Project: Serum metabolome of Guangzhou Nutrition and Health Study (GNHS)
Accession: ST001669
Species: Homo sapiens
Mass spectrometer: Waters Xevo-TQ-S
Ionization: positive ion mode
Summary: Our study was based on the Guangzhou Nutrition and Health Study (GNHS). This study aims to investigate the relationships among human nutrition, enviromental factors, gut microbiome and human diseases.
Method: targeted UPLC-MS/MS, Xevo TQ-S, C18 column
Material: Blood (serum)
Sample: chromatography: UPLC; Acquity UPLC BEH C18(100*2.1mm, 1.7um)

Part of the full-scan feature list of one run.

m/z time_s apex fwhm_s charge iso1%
451.300 546 5.6e4 3 - -
538.080 548 2.5e4 3 - -
387.100 550 3.3e3 2 - -
387.100 553 1.2e4 2 - -
401.100 561 3.0e5 4 - -
387.100 562 1.5e5 3 - -
451.300 562 7.4e6 3 - -
399.100 567 6.1e3 2 - -
435.100 570 4.9e3 2 - -
538.080 575 3.7e3 4 - -
401.100 576 7.7e3 3 - -
451.300 579 7.8e3 2 - -
387.100 579 3.0e3 1 - -
507.200 582 7.0e3 2 - -
451.300 585 5.4e3 4 - -
401.100 587 8.6e3 2 - -
401.100 595 2.1e6 3 - -
538.080 599 2.6e3 3 - -
451.300 599 2.7e3 2 - -
479.300 599 4.1e4 2 - -
538.080 600 2.6e3 3 - -
387.100 601 6.7e3 3 - -
401.100 601 2.8e7 3 - -
435.100 601 1.5e5 2 - -
451.300 604 2.0e3 1 - -
387.100 608 3.8e3 2 - -
479.300 609 3.1e4 5 - -
387.100 612 8.5e3 2 - -
479.300 614 9.3e4 2 - -
451.300 620 2.7e3 2 - -
538.080 621 1.5e4 3 - -
401.100 626 8.0e4 2 - -
479.300 627 3.6e6 2 - -
401.100 629 1.3e5 3 - -
538.080 631 1.7e4 2 - -
387.100 632 6.6e5 3 - -
538.080 636 1.3e4 1 - -
401.100 637 2.0e4 2 - -
387.100 638 2.0e4 2 - -
257.100 639 6.9e4 3 - -
